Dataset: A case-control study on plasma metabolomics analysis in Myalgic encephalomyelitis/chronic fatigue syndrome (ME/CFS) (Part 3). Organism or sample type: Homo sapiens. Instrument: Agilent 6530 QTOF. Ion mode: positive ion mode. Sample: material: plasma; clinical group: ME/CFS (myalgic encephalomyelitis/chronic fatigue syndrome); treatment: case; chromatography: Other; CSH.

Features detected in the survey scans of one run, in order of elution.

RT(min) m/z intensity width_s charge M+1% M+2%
3.64 728.587 1.1e4 3 1 38 -
3.64 300.146 6.5e3 30 - - -
3.64 214.093 3.0e3 9 - - -
3.64 614.412 2.8e3 10 - - -
3.65 312.325 9.1e3 2 - - -
3.65 381.290 3.2e3 9 - - -
3.68 684.562 9.4e3 3 1 34 -
3.68 250.988 4.6e3 42 - - -
3.68 520.885 4.6e3 11 1 43 -
3.68 414.267 4.5e3 4 - - -
3.68 178.122 4.4e3 12 - - -
3.68 393.293 3.8e3 16 - - -
3.68 151.096 3.4e3 19 - - -
3.68 352.252 3.4e3 5 - - -
3.68 508.445 2.3e3 3 - - -
3.69 380.278 1.1e4 8 - - -
3.69 411.425 5.6e3 4 - - -
3.69 533.904 4.8e3 19 1 34 -
3.69 275.276 4.6e3 12 - - -
3.69 205.188 3.6e3 28 - - -
3.69 371.312 3.3e3 9 - - -
3.69 206.093 2.9e3 12 - - -
3.69 870.232 2.6e3 2 1 42 -
3.69 396.390 2.6e3 2 - - -
3.69 545.928 2.5e3 7 - - -
3.69 196.136 2.5e3 5 - - -
3.69 360.320 1.1e4 3 1 24 -
3.69 640.534 8.9e3 3 1 41 -
3.69 397.410 6.8e3 4 - - -
3.69 860.213 4.9e3 2 1 63 -
3.70 548.926 4.5e3 2 - - -
3.70 420.322 4.3e3 4 - - -
3.70 258.100 4.2e3 2 - - -
3.70 544.921 3.8e3 22 - - -
3.70 270.020 2.6e3 6 - - -
3.71 436.331 4.4e3 9 - - -
3.71 751.578 3.4e3 4 - - -
3.71 376.343 2.5e3 11 - - -
3.72 283.264 2.9e3 8 - - -
3.73 596.507 7.6e3 4 1 46 -
3.73 283.260 3.6e3 17 - - -
3.73 200.075 3.5e3 5 - - -
3.73 750.566 3.3e3 3 1 56 -
3.73 411.343 3.1e3 5 - - -
3.73 502.822 2.3e3 27 - - -
3.74 548.922 3.9e3 3 - - -
3.74 592.952 3.3e3 11 - - -
3.74 168.119 2.5e3 5 - - -
3.75 552.483 5.2e3 4 1 48 -
3.76 465.381 2.5e3 8 - - -
3.76 385.334 2.3e3 9 - - -
3.77 272.261 3.3e3 6 - - -
3.78 463.351 5.6e3 15 - - -
3.78 258.098 4.5e3 8 - - -
3.78 242.223 3.0e3 6 - - -
3.78 254.242 2.8e3 5 - - -
3.78 206.089 2.6e3 4 - - -
3.79 508.451 5.8e3 3 1 42 -
3.79 242.120 5.0e3 16 - - -
3.79 151.100 2.6e3 6 - - -
3.80 255.234 5.7e3 23 - - -
3.83 545.925 2.6e3 3 - - -
3.83 520.434 8.8e3 21 1 37 -
3.83 338.092 5.1e3 34 - - -
3.83 228.105 4.0e3 7 - - -
3.83 440.217 3.6e3 13 - - -
3.83 344.227 2.6e3 2 - - -
3.83 390.284 2.5e3 9 - - -
3.84 420.321 4.8e3 9 1 34 -
3.84 219.201 2.4e3 3 - - -
3.85 144.174 8.3e3 157 - - -
3.85 544.455 7.1e3 3 1 40 -
3.85 359.318 2.9e3 6 - - -
3.85 502.410 2.6e3 3 - - -
3.86 530.441 5.1e3 3 - - -
3.86 582.392 2.9e3 5 1 61 -
3.87 166.100 4.3e3 15 - - -
3.88 420.397 3.4e3 3 - - -
3.88 548.926 4.0e3 12 - - -
3.89 661.527 4.8e3 4 1 34 -
3.89 302.143 3.1e3 5 - - -
3.89 276.199 3.1e3 2 - - -
3.90 568.426 6.7e3 7 1 47 17
3.91 444.456 5.1e3 2 - - -
3.93 165.112 5.7e3 7 - - -
3.93 934.638 8.5e3 3 1 64 -
3.93 217.109 2.8e3 3 - - -
3.94 151.097 3.3e3 10 - - -
3.95 308.205 2.3e3 13 - - -
3.97 200.074 4.0e3 14 - - -
3.97 592.952 3.1e3 21 - - -
3.97 272.267 3.0e3 4 - - -
3.97 545.930 2.9e3 14 - - -
3.97 153.135 2.3e3 2 - - -
3.98 242.226 3.7e3 10 - - -
3.98 438.501 3.1e3 5 - - -
3.98 488.393 2.3e3 2 - - -
3.98 352.247 3.4e3 10 - - -
3.98 283.263 3.2e3 8 - - -
3.99 239.149 3.1e3 11 - - -
4.00 219.206 3.0e3 10 - - -
4.01 433.329 4.3e3 11 - - -
4.01 302.146 3.3e3 28 - - -
4.01 269.250 3.1e3 5 - - -
4.01 484.466 2.9e3 16 - - -
4.01 521.893 2.3e3 8 - - -
4.01 150.028 2.3e3 15 - - -
4.02 197.176 5.6e3 48 - - -
4.02 924.016 2.9e3 31 - - -
4.02 500.462 2.6e3 9 - - -
4.02 397.384 2.4e3 4 - - -
4.02 477.369 2.3e3 6 - - -
4.02 687.534 2.3e3 5 - - -
4.03 536.910 2.4e3 9 - - -
4.03 439.455 2.3e3 2 - - -
4.03 453.477 4.9e3 4 1 37 -
4.03 272.260 4.2e3 3 - - -
4.03 206.093 2.4e3 3 - - -
4.03 534.447 2.4e3 3 - - -
4.04 748.045 2.5e3 5 - - -
4.04 752.531 2.4e3 5 - - -
4.05 440.215 4.8e3 25 - - -
4.06 166.101 3.2e3 7 - - -
4.07 200.073 3.6e3 8 - - -
4.08 228.104 3.9e3 16 - - -
4.08 267.254 5.1e3 52 - - -
4.08 276.198 2.4e3 9 - - -
4.09 214.193 6.8e3 36 - - -
4.10 399.345 5.0e3 9 - - -
4.10 242.228 3.1e3 8 - - -
4.10 246.243 2.5e3 15 - - -
4.11 200.077 3.5e3 4 - - -
4.11 548.926 3.4e3 8 - - -
4.11 162.116 2.3e3 3 - - -
4.12 426.200 4.8e3 29 - - -
4.13 258.102 3.9e3 10 - - -
4.13 614.408 3.3e3 19 - - -
4.13 151.095 3.3e3 11 - - -
4.13 780.232 3.2e3 3 - - -
4.13 560.955 2.4e3 2 - - -
4.13 300.149 6.4e3 3 - - -
4.13 352.109 2.9e3 28 - - -
4.13 350.306 2.7e3 4 - - -
4.14 782.498 2.4e3 6 - - -
4.15 283.262 3.7e3 44 - - -
4.15 570.441 3.0e3 4 - - -
4.16 153.136 3.2e3 11 - - -
4.16 536.911 2.7e3 5 - - -
4.17 800.407 9.4e3 4 1 54 65
4.17 739.512 7.5e3 5 - - -
4.17 781.503 4.7e3 5 - - -
4.17 697.526 7.3e3 6 1 47 -
4.17 255.234 6.2e3 46 - - -
4.17 740.526 4.5e3 4 - - -
4.17 242.124 2.8e3 4 - - -
4.17 269.250 2.6e3 4 - - -
4.17 860.364 2.4e3 4 - - -
4.17 550.620 2.3e3 8 - - -
4.17 242.223 2.3e3 5 - - -
4.18 492.406 8.8e3 4 - - -
4.18 755.506 2.7e3 2 - - -
4.18 144.982 2.5e3 16 - - -
4.20 272.258 3.6e3 3 - - -
4.20 834.585 3.3e3 3 - - -
4.20 548.923 3.3e3 6 - - -
4.20 748.036 2.6e3 14 - - -
4.21 522.462 8.0e3 4 1 40 -
4.21 300.287 6.7e3 97 - - -
4.21 538.367 4.4e3 4 1 46 -
4.21 536.479 3.9e3 4 - - -
4.22 550.492 2.6e3 3 - - -
4.22 436.343 2.5e3 3 - - -
4.22 804.551 7.1e3 13 1 59 48
4.22 218.121 2.5e3 16 - - -
4.23 549.484 4.2e3 5 - - -
4.24 535.456 2.5e3 7 - - -
4.24 381.290 2.5e3 4 - - -
4.25 754.541 3.6e3 5 - - -
4.26 606.974 2.9e3 36 - - -
4.26 206.092 2.8e3 6 - - -
4.26 537.326 2.4e3 2 - - -
4.26 765.546 2.3e3 5 - - -
4.27 495.344 1.1e4 5 1 35 -
4.27 678.505 9.1e3 4 1 48 -
4.27 300.147 7.4e3 20 - - -
4.27 723.539 7.0e3 5 1 58 16
4.27 778.541 6.9e3 4 1 58 -
4.27 534.452 5.2e3 16 - - -
4.27 860.554 4.1e3 4 - - -
4.27 548.925 3.8e3 49 - - -
4.27 413.264 3.8e3 7 - - -
4.27 200.074 3.7e3 7 - - -
4.27 447.345 3.6e3 10 - - -
4.27 869.647 3.3e3 5 1 75 33
4.27 488.432 3.2e3 6 - - -
4.27 592.945 3.1e3 12 - - -
4.27 308.209 2.6e3 5 - - -
4.27 859.533 6.7e3 4 - - -
4.27 881.514 3.8e3 3 - - -
4.27 151.099 3.7e3 9 - - -
4.27 368.270 2.6e3 10 - - -
4.29 924.011 2.7e3 11 - - -
4.30 876.557 2.7e3 5 - - -
4.30 276.199 2.5e3 2 - - -
4.30 520.889 2.4e3 4 - - -
4.31 766.538 3.7e3 5 1 61 -
4.31 826.424 3.3e3 7 1 69 98
4.31 807.536 3.0e3 6 1 41 -
4.32 138.124 5.4e3 17 - - -
4.32 427.375 2.9e3 6 1 46 94
4.32 548.478 2.9e3 4 - - -
4.32 258.101 3.9e3 6 - - -
4.32 250.987 3.4e3 14 - - -
4.32 705.532 3.0e3 2 1 47 -
4.33 805.557 4.3e3 5 - - -
4.33 854.567 4.1e3 4 1 55 -
4.33 518.458 2.7e3 4 - - -
4.34 464.381 3.5e3 5 - - -
4.35 575.502 1.0e4 4 1 48 -
4.35 704.523 9.8e3 4 1 44 14
4.36 228.109 3.4e3 3 - - -
4.36 381.283 2.6e3 8 - - -
4.36 272.260 2.6e3 5 - - -
4.36 835.530 2.5e3 3 1 67 -
4.37 219.205 2.6e3 9 - - -
4.37 453.228 8.0e3 23 - - -
4.37 677.556 6.1e3 6 1 47 -
4.37 447.350 4.1e3 5 - - -
4.37 166.103 3.4e3 21 - - -
4.37 548.471 3.2e3 3 - - -
4.37 462.147 2.6e3 3 - - -
4.38 435.321 6.1e3 15 - - -
4.38 594.491 3.5e3 7 - - -
4.39 138.127 4.3e3 4 - - -
4.39 352.109 2.7e3 23 - - -
4.40 338.092 4.7e3 39 - - -
4.40 302.146 2.7e3 3 - - -
4.41 625.519 3.2e3 10 - - -
4.42 125.102 7.0e3 4 - - -
4.42 199.172 2.3e3 4 - - -
4.43 242.121 4.8e3 24 - - -
4.44 774.562 6.1e3 5 1 62 -
4.44 464.381 3.1e3 3 - - -
4.44 323.198 2.8e3 9 - - -
4.45 727.574 6.7e3 10 1 65 -
4.45 816.424 3.2e3 6 1 52 -
4.45 711.540 2.9e3 5 - - -
4.45 381.289 2.5e3 18 - - -
4.46 230.142 4.8e3 9 - - -
4.46 702.558 3.8e3 5 1 50 -
4.46 302.140 2.8e3 4 - - -
4.46 795.521 2.7e3 3 - - -
4.47 267.254 5.3e3 26 - - -
4.47 752.526 3.0e3 3 - - -
4.47 269.246 2.4e3 6 - - -
4.47 753.530 4.4e3 6 - - -
4.47 814.426 4.1e3 5 1 53 -
4.47 855.406 3.3e3 5 1 56 86
4.47 136.067 2.9e3 7 - - -
4.47 805.553 2.4e3 4 - - -
4.48 721.581 3.9e3 5 1 50 -
4.48 440.217 3.8e3 25 - - -
4.48 466.533 2.9e3 5 - - -
4.48 206.088 2.3e3 6 - - -
4.49 165.112 4.5e3 9 - - -
4.49 200.072 3.6e3 5 - - -
4.49 532.421 2.3e3 3 - - -
4.51 258.098 4.3e3 15 - - -
4.51 153.135 3.7e3 31 - - -
4.51 601.517 3.5e3 10 - - -
4.51 138.906 2.8e3 40 - - -
4.51 544.928 2.6e3 4 - - -
4.52 618.512 1.1e4 5 1 42 18
4.52 531.407 9.3e3 4 1 37 -
4.52 575.447 3.0e3 5 - - -
4.52 560.951 2.5e3 8 - - -
4.52 632.527 6.4e3 5 1 43 -
4.52 614.405 3.6e3 5 - - -
4.52 464.383 3.3e3 5 - - -
4.52 924.018 3.0e3 14 - - -
4.53 228.209 7.1e3 22 - - -
4.53 856.583 3.6e3 6 1 69 -
4.53 239.149 3.5e3 10 - - -
4.53 440.213 3.4e3 6 - - -
4.53 881.415 3.0e3 3 1 63 -
4.53 575.455 2.8e3 5 - - -
4.54 792.554 5.9e3 5 1 75 33
4.54 429.374 3.3e3 5 - - -
4.56 648.522 5.5e3 5 1 40 -
4.56 138.125 5.0e3 31 - - -
4.56 205.189 4.6e3 49 - - -
4.56 242.221 3.8e3 5 - - -
4.57 564.429 5.9e3 7 - - -
4.57 692.525 2.7e3 3 - - -
4.57 634.508 6.3e3 8 1 40 -
4.57 719.570 6.3e3 4 1 59 22
4.57 272.265 3.6e3 6 - - -
4.58 802.536 1.0e4 5 - - -
4.58 715.574 7.4e3 6 1 50 -
4.58 719.563 7.3e3 5 - - -
4.58 195.122 6.9e3 21 - - -
4.58 197.177 6.2e3 33 - - -
4.58 905.420 5.8e3 6 1 62 -
4.58 886.508 4.6e3 5 - - -
4.58 162.121 3.9e3 4 - - -
4.58 1282.371 3.6e3 5 - - -
4.58 302.147 3.6e3 8 - - -
4.58 591.439 2.5e3 3 - - -
4.58 881.549 2.3e3 3 - - -
4.59 838.605 5.0e3 2 1 59 29
4.59 200.076 4.5e3 19 - - -
4.59 860.492 4.4e3 5 1 42 -
4.59 853.250 3.7e3 4 - - -
4.59 258.103 3.5e3 7 - - -
4.59 1308.380 2.5e3 5 1 59 89
4.59 430.374 2.4e3 13 - - -
4.60 828.551 4.9e3 6 1 47 -
4.60 275.277 4.6e3 18 - - -
4.60 887.523 3.0e3 6 - - -
4.60 548.930 2.5e3 4 - - -
4.60 368.423 2.4e3 13 - - -
4.61 931.434 3.4e3 6 1 53 83
4.61 850.252 1.1e4 4 1 73 63
4.61 350.260 3.2e3 4 - - -
4.62 300.291 4.8e3 4 - - -
4.63 178.120 4.5e3 22 - - -
4.63 429.371 4.4e3 10 - - -
4.63 881.420 3.1e3 10 - - -
4.63 214.090 2.9e3 8 - - -
4.63 206.093 2.7e3 5 - - -
4.63 810.583 2.5e3 5 - - -
4.63 1258.368 2.4e3 9 - - -
4.64 514.498 3.5e3 5 - - -
4.64 464.377 3.3e3 3 - - -
4.64 136.065 2.9e3 4 - - -
4.65 718.540 6.7e3 5 - - -
4.65 759.565 6.0e3 14 - - -
4.65 426.197 4.9e3 2 - - -
4.65 254.241 3.2e3 5 - - -
4.65 883.418 3.1e3 11 - - -
4.65 390.283 2.7e3 17 - - -
4.65 1024.680 2.6e3 4 1 50 -
4.65 276.195 2.5e3 9 - - -
4.66 1286.379 5.3e3 5 - - -
4.66 427.377 3.3e3 4 - - -
4.66 272.268 2.7e3 4 - - -
4.67 1284.381 4.1e3 3 1 73 -
4.67 242.225 3.7e3 30 - - -
4.67 445.368 3.4e3 8 - - -
4.67 888.524 3.0e3 5 - - -
4.67 920.466 2.3e3 6 - - -
4.68 805.553 5.4e3 5 - - -
4.68 862.507 4.5e3 4 1 51 58
4.68 1284.366 4.5e3 11 1 67 -
4.68 612.556 3.6e3 7 - - -
4.68 545.923 2.5e3 5 - - -
4.69 907.429 7.1e3 9 1 46 72
4.69 413.266 3.9e3 31 - - -
4.70 426.203 3.3e3 5 - - -
4.70 528.498 3.0e3 10 - - -
4.70 323.192 2.8e3 9 - - -
4.71 513.505 1.0e4 15 - - -
4.71 427.374 3.5e3 3 - - -
4.71 428.373 3.0e3 7 - - -
4.71 514.492 2.9e3 4 - - -
4.71 269.248 2.6e3 4 - - -
4.71 302.142 4.0e3 13 - - -
4.71 166.101 3.3e3 6 - - -
4.72 828.442 6.8e3 4 1 43 -
4.72 840.621 5.6e3 7 - - -
4.72 841.624 5.5e3 3 - - -
4.72 165.113 4.0e3 21 - - -
4.72 272.264 3.6e3 11 - - -
4.72 888.396 2.8e3 2 - - -
4.72 856.571 2.4e3 7 - - -
4.73 809.541 7.4e3 2 - - -
4.73 1205.383 4.1e3 4 1 44 84
4.73 540.498 3.3e3 5 - - -
4.73 886.400 3.1e3 3 - - -
4.73 219.205 2.8e3 14 - - -
4.73 281.165 2.6e3 4 - - -
4.74 1538.114 5.7e3 4 1 108 64
4.74 814.603 4.8e3 3 1 67 -
4.74 178.123 3.5e3 3 - - -
4.74 206.090 3.4e3 9 - - -
4.74 518.886 3.1e3 10 - - -
4.74 728.580 2.9e3 2 - - -
4.74 755.537 2.3e3 5 - - -
4.75 778.540 5.4e3 11 1 61 -
4.75 614.411 5.4e3 27 - - -
4.75 707.583 5.1e3 2 - - -
4.75 1533.016 3.2e3 2 - - -
4.75 901.430 3.1e3 5 - - -
4.75 835.581 2.7e3 4 - - -
4.76 747.560 4.8e3 8 - - -
4.76 841.473 3.8e3 6 1 80 77
4.76 1526.110 3.6e3 7 1 78 53
4.76 1500.104 3.6e3 4 1 87 66
4.76 136.069 2.5e3 4 - - -
4.76 162.117 2.3e3 3 - - -
